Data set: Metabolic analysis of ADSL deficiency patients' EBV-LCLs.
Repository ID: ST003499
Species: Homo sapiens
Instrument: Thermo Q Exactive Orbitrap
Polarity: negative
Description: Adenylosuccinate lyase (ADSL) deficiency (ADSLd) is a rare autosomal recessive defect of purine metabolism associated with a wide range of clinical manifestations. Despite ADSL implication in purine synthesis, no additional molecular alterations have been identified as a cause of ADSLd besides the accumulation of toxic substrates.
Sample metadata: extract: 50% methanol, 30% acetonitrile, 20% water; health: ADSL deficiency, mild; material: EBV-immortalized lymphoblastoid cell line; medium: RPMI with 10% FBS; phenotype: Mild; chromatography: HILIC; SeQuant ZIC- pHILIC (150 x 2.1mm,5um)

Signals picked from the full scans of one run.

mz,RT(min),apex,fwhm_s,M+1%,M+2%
148.041,11.17,4.9e4,13,-,-
166.028,11.17,4.2e4,7,-,-
174.947,11.19,1.4e5,16,-,-
242.080,11.19,7.7e4,11,-,-
84.991,11.19,7.1e4,77,-,-
393.988,11.19,6.9e4,20,-,-
214.071,11.19,6.4e4,19,-,-
207.087,11.19,6.4e4,69,-,-
211.098,11.19,5.8e4,76,-,-
172.062,11.19,5.3e4,48,-,-
349.121,11.19,4.8e4,6,-,-
321.999,11.19,4.8e4,15,-,-
115.040,11.21,5.3e5,88,-,-
128.035,11.21,5.0e5,57,-,-
131.035,11.21,2.3e5,52,-,-
118.051,11.21,2.1e5,19,-,-
104.035,11.21,1.9e5,14,-,-
304.061,11.21,1.2e5,18,-,-
230.018,11.21,6.4e4,14,-,-
153.056,11.21,6.2e4,25,-,-
174.077,11.21,5.1e4,14,-,-
173.009,11.21,5.0e4,11,-,-
167.071,11.21,4.6e4,40,-,-
160.949,11.21,4.5e4,54,-,-
105.019,11.21,4.1e4,23,-,-
80.012,11.23,4.5e5,108,-,-
131.046,11.23,3.4e5,14,-,-
154.062,11.23,2.1e5,14,-,-
350.024,11.23,1.3e5,11,-,-
207.051,11.23,6.4e4,54,-,-
127.015,11.23,5.8e4,35,-,-
154.051,11.23,5.2e4,53,-,-
343.091,11.23,4.8e4,7,-,-
271.119,11.23,4.8e4,29,-,-
76.970,11.25,4.7e5,26,-,-
101.024,11.25,4.5e5,212,-,-
269.213,11.25,6.7e4,117,-,-
184.038,11.25,6.7e4,13,-,-
328.016,11.25,5.5e4,10,-,-
94.978,11.28,9.1e4,14,-,-
372.006,11.28,6.4e4,23,-,-
87.020,11.28,5.8e4,44,-,-
181.072,11.28,5.7e4,24,-,-
115.051,11.28,5.0e4,43,-,-
283.155,11.28,4.5e4,29,-,-
250.037,11.28,4.4e4,35,-,-
211.061,11.28,4.4e4,52,-,-
307.167,11.28,4.1e4,35,-,-
190.018,11.30,4.2e5,14,-,-
125.900,11.30,2.6e5,14,-,-
382.101,11.30,7.5e4,8,-,-
149.046,11.30,6.0e4,50,-,-
94.971,11.30,5.5e4,43,-,-
146.028,11.30,5.3e4,8,-,-
203.093,11.30,5.1e4,11,-,-
219.142,11.30,4.3e4,18,-,-
363.092,11.32,1.3e5,11,-,-
343.064,11.32,7.3e4,20,-,-
219.088,11.32,5.8e4,54,-,-
171.078,11.32,4.7e4,11,-,-
114.936,11.32,4.4e4,9,-,-
319.126,11.34,5.0e5,10,9,-
80.965,11.34,4.7e5,56,-,-
101.024,11.34,4.6e5,15,-,-
334.126,11.34,3.8e5,10,13,-
300.049,11.34,3.7e5,13,-,-
404.105,11.34,3.5e5,10,12,-
149.061,11.34,6.0e4,58,-,-
423.033,11.34,5.6e4,5,-,-
377.086,11.34,5.3e4,6,-,-
381.203,11.34,5.1e4,10,-,-
96.978,11.36,4.5e5,298,-,-
236.078,11.36,1.0e5,13,-,-
155.947,11.36,8.4e4,19,-,-
99.020,11.36,5.6e4,48,-,-
187.997,11.36,4.8e4,9,-,-
183.139,11.36,4.2e4,14,-,-
173.957,11.38,5.4e5,25,16,-
99.082,11.38,5.0e4,25,-,-
421.036,11.38,4.6e4,6,-,-
164.035,11.40,2.4e5,72,-,-
96.985,11.40,1.2e5,76,-,-
229.083,11.40,8.9e4,13,-,-
208.935,11.40,8.6e4,24,-,-
139.976,11.40,5.5e4,38,-,-
310.994,11.40,4.8e4,19,-,-
266.741,11.40,4.7e4,18,-,-
224.916,11.40,4.7e4,18,-,-
299.150,11.40,4.3e4,16,-,-
255.124,11.40,4.2e4,11,-,-
219.209,11.40,4.2e4,20,-,-
171.006,11.42,3.0e5,10,-,-
94.993,11.42,1.1e5,15,-,-
350.041,11.42,5.3e4,29,-,-
158.944,11.42,5.2e4,29,-,-
254.948,11.42,4.9e4,6,-,-
254.882,11.44,1.5e5,18,-,-
313.931,11.44,1.1e5,19,-,-
93.019,11.44,8.6e4,112,-,-
277.145,11.44,5.4e4,13,-,-
272.922,11.44,5.1e4,16,-,-
160.849,11.44,4.8e4,23,-,-
241.109,11.44,4.3e4,11,-,-
73.030,11.47,5.4e5,23,-,-
274.105,11.47,4.5e5,10,-,-
334.897,11.47,1.5e5,21,-,-
146.966,11.47,1.4e5,13,-,-
328.880,11.47,9.5e4,20,-,-
139.040,11.47,7.2e4,34,-,-
292.892,11.47,4.1e4,11,-,-
140.919,11.49,1.5e5,24,-,-
253.050,11.49,1.3e5,9,-,-
94.993,11.49,1.1e5,10,-,-
100.004,11.49,7.6e4,77,-,-
196.903,11.49,6.9e4,13,-,-
220.767,11.49,5.2e4,9,-,-
296.087,11.49,5.0e4,6,-,-
244.906,11.49,4.8e4,19,-,-
268.740,11.49,4.2e4,15,-,-
129.019,11.51,5.3e5,5,-,-
174.955,11.51,3.5e5,27,-,-
122.968,11.51,1.7e5,51,-,-
142.917,11.51,1.6e5,29,-,-
400.869,11.51,1.1e5,18,-,-
224.763,11.51,7.8e4,20,-,-
312.915,11.51,7.4e4,20,-,-
102.020,11.51,7.3e4,55,-,-
103.015,11.51,7.2e4,33,-,-
394.851,11.51,6.9e4,14,-,-
230.986,11.51,5.8e4,52,-,-
281.140,11.51,5.2e4,40,-,-
180.958,11.51,4.9e4,13,-,-
239.093,11.51,4.5e4,40,-,-
137.001,11.51,4.5e4,14,-,-
168.067,11.51,4.4e4,35,-,-
294.904,11.53,1.7e5,18,-,-
262.908,11.53,1.7e5,20,-,-
222.765,11.53,9.4e4,25,-,-
310.903,11.53,8.9e4,16,-,-
94.978,11.53,7.7e4,19,-,-
345.011,11.53,5.8e4,8,-,-
134.973,11.53,5.5e4,48,-,-
134.865,11.53,5.2e4,8,-,-
210.932,11.53,4.4e4,13,-,-
103.004,11.55,2.6e5,14,-,-
193.035,11.55,2.3e5,20,-,-
132.868,11.55,1.1e5,13,-,-
180.813,11.55,1.0e5,16,-,-
268.925,11.55,6.7e4,21,-,-
273.099,11.55,4.3e4,23,-,-
87.009,11.57,4.1e5,37,-,-
125.900,11.57,2.3e5,14,-,-
487.101,11.57,1.3e5,11,-,-
203.067,11.57,6.8e4,15,-,-
259.023,11.57,6.4e4,10,-,-
346.995,11.57,5.7e4,47,-,-
251.148,11.57,5.5e4,38,-,-
258.039,11.59,7.7e4,10,-,-
170.090,11.59,5.8e4,47,-,-
280.983,11.59,5.3e4,38,-,-
169.051,11.59,5.0e4,27,-,-
173.118,11.59,4.1e4,23,-,-
558.065,11.61,1.5e5,11,-,-
307.003,11.61,9.2e4,11,-,-
145.087,11.61,6.1e4,38,-,-
179.070,11.61,5.6e4,15,-,-
241.031,11.63,2.5e5,13,-,-
179.031,11.63,1.2e5,13,-,-
285.021,11.63,1.0e5,10,-,-
171.041,11.63,6.6e4,10,-,-
239.017,11.63,5.6e4,11,-,-
181.087,11.63,4.9e4,37,-,-
267.161,11.63,4.8e4,54,-,-
208.098,11.63,4.2e4,52,-,-
201.038,11.65,4.9e5,13,-,-
168.991,11.65,4.6e5,10,-,-
349.162,11.65,3.5e5,13,17,-
222.062,11.65,2.5e5,13,-,-
313.045,11.65,1.4e5,8,-,-
278.982,11.65,1.3e5,13,-,-
166.996,11.65,7.9e4,6,-,-
175.025,11.65,7.1e4,21,-,-
124.007,11.65,5.9e4,47,-,-
206.067,11.65,5.9e4,20,-,-
257.103,11.65,5.8e4,32,-,-
225.077,11.65,5.6e4,50,-,-
223.046,11.65,5.4e4,15,-,-
123.045,11.65,5.3e4,20,-,-
260.089,11.65,5.2e4,5,-,-
244.119,11.65,4.9e4,13,-,-
283.119,11.65,4.8e4,29,-,-
258.982,11.68,5.2e5,18,9,104
417.189,11.68,3.8e5,11,27,-
225.062,11.68,3.1e5,14,-,-
99.009,11.68,2.1e5,24,-,-
136.991,11.68,2.1e5,10,-,-
392.566,11.68,1.9e5,6,-,-
177.041,11.68,1.5e5,21,-,-
235.014,11.68,1.5e5,11,-,-
239.077,11.68,1.2e5,14,-,-
